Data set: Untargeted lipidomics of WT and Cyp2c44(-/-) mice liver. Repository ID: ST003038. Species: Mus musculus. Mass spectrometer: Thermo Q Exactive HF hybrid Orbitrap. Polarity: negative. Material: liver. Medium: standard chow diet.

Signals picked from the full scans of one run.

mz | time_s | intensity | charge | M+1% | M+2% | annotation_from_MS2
849.6710 | 544 | 3.0e6 | 1 | 53 | - |
822.6030 | 544 | 1.6e6 | 1 | 50 | - |
705.6773 | 545 | 5.2e6 | 1 | 52 | 14 | C46H89O4-
792.6149 | 545 | 2.8e6 | 1 | 56 | 14 |
817.6458 | 547 | 4.9e7 | 1 | 50 | 14 | SM 39:1;O2, C44H89N2O6P [M+HCOO]-
675.6662 | 547 | 1.3e7 | 1 | 50 | 15 |
1024.7388 | 547 | 3.8e6 | 1 | 70 | - | C61H103NO9P-
758.5718 | 547 | 3.1e6 | 1 | 48 | 12 | PE 37:1, C42H82NO8P [M-H]-
650.5731 | 548 | 1.5e7 | 1 | 44 | 10 | C40H76NO5-
689.5365 | 548 | 1.4e7 | 1 | 46 | 13 |
612.5575 | 548 | 1.4e7 | 1 | 42 | 10 |
860.6399 | 548 | 1.2e7 | 1 | 54 | 16 | PC 38:1, C46H90NO8P [M+HCOO]-
676.5890 | 548 | 1.1e7 | 1 | 47 | 11 | C42H78NO5-
719.6931 | 548 | 2.7e6 | 1 | 54 | - | C47H91O4-
886.6557 | 548 | 2.2e6 | 1 | 53 | 19 | PC 40:2, C48H92NO8P [M+HCOO]-
656.5838 | 548 | 1.7e6 | 1 | 43 | - | C39H78NO6-
728.5609 | 548 | 2.2e7 | 1 | 46 | 20 | C41H79NO7P-
624.5576 | 548 | 1.1e7 | 1 | 43 | 10 | C38H74NO5-
665.5366 | 548 | 9.6e6 | 1 | 41 | - |
780.5912 | 548 | 6.8e6 | 1 | 49 | 23 |
639.5209 | 548 | 4.6e6 | 1 | 43 | - |
702.5450 | 548 | 4.6e6 | 1 | 45 | 26 | C39H77NO7P-
754.5767 | 548 | 4.4e6 | 1 | 42 | - | C43H82NO7P [M-H]-
834.6253 | 548 | 2.9e6 | 1 | 55 | 18 |
395.3900 | 548 | 2.1e6 | - | - | - |
762.5090 | 548 | 1.9e6 | 1 | 44 | - | PE 38:6, C43H74NO8P [M-H]-
857.6764 | 550 | 1.1e8 | 1 | 54 | 16 | SM 42:2;O2, C47H93N2O6P [M+HCOO]-
772.5876 | 551 | 9.3e6 | 1 | 46 | 12 | PE 38:1, C43H84NO8P [M-H]-
798.6043 | 551 | 3.7e6 | 1 | 46 | 14 | PE 40:2, C45H86NO8P [M-H]-
756.5898 | 551 | 1.6e6 | 1 | 43 | - |
831.6616 | 553 | 1.3e8 | 1 | 52 | 15 |
690.6041 | 553 | 4.2e7 | 1 | 47 | 13 | C43H80NO5-
854.6726 | 553 | 2.3e6 | 1 | 58 | 18 | C49H92NO10-
664.5887 | 554 | 6.1e7 | 1 | 47 | 11 | C41H78NO5-
769.6243 | 554 | 1.8e6 | 1 | 47 | 83 |
1026.7541 | 554 | 1.7e6 | 1 | 75 | - |
1000.7391 | 554 | 1.6e6 | 1 | 68 | - |
638.5731 | 556 | 3.3e7 | 1 | 44 | 10 |
828.6595 | 556 | 7.4e6 | 1 | 57 | 16 |
877.7023 | 556 | 3.9e6 | 1 | 49 | 14 |
871.6915 | 556 | 2.9e6 | 1 | 55 | 14 | SM 43:2;O2, C48H95N2O6P [M+HCOO]-
747.7246 | 556 | 2.5e6 | 1 | 52 | 15 | C49H95O4-
743.6083 | 556 | 1.9e6 | 1 | 46 | - | C42H85N2O6P [M-H]-
845.6769 | 558 | 1.1e8 | 1 | 53 | 16 |
717.7136 | 558 | 6.4e6 | 1 | 52 | 16 |
710.6311 | 559 | 4.8e6 | 1 | 48 | 13 | C43H84NO6-
888.6709 | 559 | 1.6e6 | 1 | 55 | - | PC 40:1, C48H94NO8P [M+HCOO]-
678.6044 | 560 | 7.8e7 | 1 | 47 | 12 | C42H80NO5-
652.5890 | 560 | 6.5e7 | 1 | 45 | 11 |
640.5892 | 560 | 8.7e6 | 1 | 45 | 12 | C39H78NO5-
684.6147 | 560 | 5.9e6 | 1 | 45 | 12 |
842.6750 | 560 | 3.9e6 | 1 | 51 | 13 | C48H92NO10-
731.7290 | 560 | 2.0e6 | 1 | 54 | - |
1028.7703 | 560 | 1.8e6 | 1 | 67 | - |
859.6924 | 562 | 1.3e8 | 1 | 54 | 16 |
872.6830 | 562 | 1.7e6 | 1 | 58 | - |
692.6201 | 565 | 3.3e8 | 1 | 48 | 12 | C43H82NO5-
856.6897 | 565 | 6.2e6 | 1 | 59 | 20 | C49H94NO10-
1340.2427 | 565 | 4.8e6 | 1 | 93 | 47 |
682.5925 | 565 | 3.7e6 | 1 | 57 | 36 |
760.6087 | 565 | 2.1e6 | 1 | 53 | - | C44H83NNaO7-
646.6101 | 565 | 2.0e6 | 1 | 33 | 11 |
698.6301 | 565 | 2.0e6 | 1 | 45 | 11 |
666.6049 | 566 | 3.2e8 | 1 | 46 | 11 | C41H80NO5-
1314.2271 | 566 | 6.2e6 | 1 | 90 | 45 |
1288.2117 | 566 | 4.8e6 | 1 | 89 | 47 |
789.7711 | 566 | 3.5e6 | 1 | 57 | 17 |
656.5766 | 566 | 2.5e6 | 1 | 47 | 39 |
620.5947 | 566 | 2.2e6 | - | - | - |
734.5920 | 566 | 1.6e6 | 1 | 39 | 13 | C42H81NNaO7-
771.6393 | 566 | 1.5e6 | 1 | 49 | 15 |
1445.9513 | 567 | 7.8e6 | 1 | 87 | - |
873.7080 | 567 | 7.6e6 | 1 | 54 | 16 |
1495.9668 | 568 | 1.2e7 | 1 | 93 | 54 |
695.6335 | 568 | 8.0e6 | 1 | 25 | 4 |
759.7605 | 568 | 5.5e6 | 1 | 60 | 19 |
706.6355 | 569 | 6.1e6 | 1 | 49 | 13 | C44H84NO5-
1471.9655 | 569 | 5.0e6 | 1 | 91 | - |
712.6461 | 569 | 4.5e6 | 1 | 51 | 13 | C43H86NO6-
680.6200 | 570 | 1.3e8 | 1 | 47 | 12 | C42H82NO5-
1421.9523 | 570 | 1.7e7 | 1 | 87 | 44 |
724.6470 | 570 | 2.4e6 | 1 | 50 | 12 |
1395.9347 | 570 | 2.4e6 | 1 | 81 | 41 |
1447.9667 | 573 | 5.0e7 | 1 | 89 | - |
723.4793 | 573 | 3.1e6 | 2 | 93 | - |
1473.9802 | 574 | 8.4e6 | 1 | 91 | - |
1499.9903 | 574 | 1.5e6 | 1 | 75 | - |
694.6359 | 576 | 1.9e8 | 1 | 48 | 12 |
801.8077 | 577 | 3.4e6 | 1 | 61 | 21 |
1449.9818 | 578 | 4.3e7 | 1 | 90 | 43 |
1423.9680 | 578 | 7.0e6 | 1 | 90 | - |
724.4868 | 578 | 2.7e6 | 2 | 85 | - |
1475.9931 | 579 | 7.7e6 | 1 | 93 | - |
708.6514 | 580 | 1.3e7 | 1 | 48 | 22 | C44H86NO5-
1453.0010 | 584 | 1.4e7 | 1 | 48 | 16 |
722.6677 | 584 | 4.7e6 | 1 | 51 | - | C45H88NO5-
1478.0074 | 584 | 4.0e6 | 1 | 89 | 43 |
843.8547 | 584 | 1.8e6 | 1 | 61 | 24 |
1425.9839 | 585 | 4.5e6 | 1 | 86 | 41 |
724.6822 | 586 | 3.0e6 | 1 | 50 | 13 |
930.8514 | 607 | 1.8e6 | 1 | 66 | 24 |
932.8671 | 615 | 1.6e6 | 1 | 67 | 26 |
248.9610 | 732 | 2.4e6 | 1 | 4 | - |
316.9489 | 732 | 2.2e6 | 1 | 6 | - |
